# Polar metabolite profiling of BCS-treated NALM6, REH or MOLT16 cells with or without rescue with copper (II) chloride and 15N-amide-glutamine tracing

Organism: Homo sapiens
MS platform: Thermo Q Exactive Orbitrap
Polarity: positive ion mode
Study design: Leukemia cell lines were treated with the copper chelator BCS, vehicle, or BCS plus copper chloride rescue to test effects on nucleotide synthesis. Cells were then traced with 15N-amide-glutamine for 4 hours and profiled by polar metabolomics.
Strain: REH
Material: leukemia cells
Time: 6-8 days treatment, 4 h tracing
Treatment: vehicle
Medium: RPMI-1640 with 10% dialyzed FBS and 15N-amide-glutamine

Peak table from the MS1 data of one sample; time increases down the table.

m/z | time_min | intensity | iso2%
226.180 | 19.93 | 5.6e5 | -
360.813 | 19.93 | 1.9e5 | -
436.724 | 19.93 | 1.9e5 | -
482.752 | 19.93 | 1.6e5 | -
520.709 | 19.93 | 1.5e5 | -
582.707 | 19.93 | 1.3e5 | -
160.896 | 19.93 | 1.3e5 | -
234.840 | 19.93 | 8.7e4 | -
646.704 | 19.93 | 8.2e4 | -
167.154 | 19.93 | 7.7e4 | -
478.716 | 19.93 | 7.6e4 | -
96.928 | 19.96 | 8.3e5 | -
354.779 | 19.96 | 5.5e5 | -
250.050 | 19.96 | 2.5e5 | -
276.830 | 19.96 | 2.4e5 | -
398.768 | 19.96 | 2.3e5 | -
544.754 | 19.96 | 1.7e5 | -
622.723 | 19.96 | 1.4e5 | -
176.868 | 19.96 | 1.0e5 | -
400.766 | 19.96 | 9.6e4 | -
414.743 | 19.96 | 9.5e4 | -
498.726 | 19.96 | 9.5e4 | -
178.880 | 19.96 | 8.4e4 | -
476.743 | 19.96 | 7.9e4 | -
429.239 | 19.96 | 7.8e4 | -
828.645 | 19.96 | 7.7e4 | -
356.777 | 19.98 | 2.0e5 | -
444.795 | 19.98 | 1.9e5 | -
542.691 | 19.98 | 1.8e5 | -
370.752 | 19.98 | 1.6e5 | -
558.661 | 19.98 | 1.5e5 | -
728.688 | 19.98 | 1.4e5 | -
744.662 | 19.98 | 1.4e5 | -
214.090 | 19.98 | 1.4e5 | -
782.614 | 19.98 | 9.0e4 | -
1060.642 | 28.57 | 7.6e4 | -
1061.645 | 28.63 | 7.5e4 | -
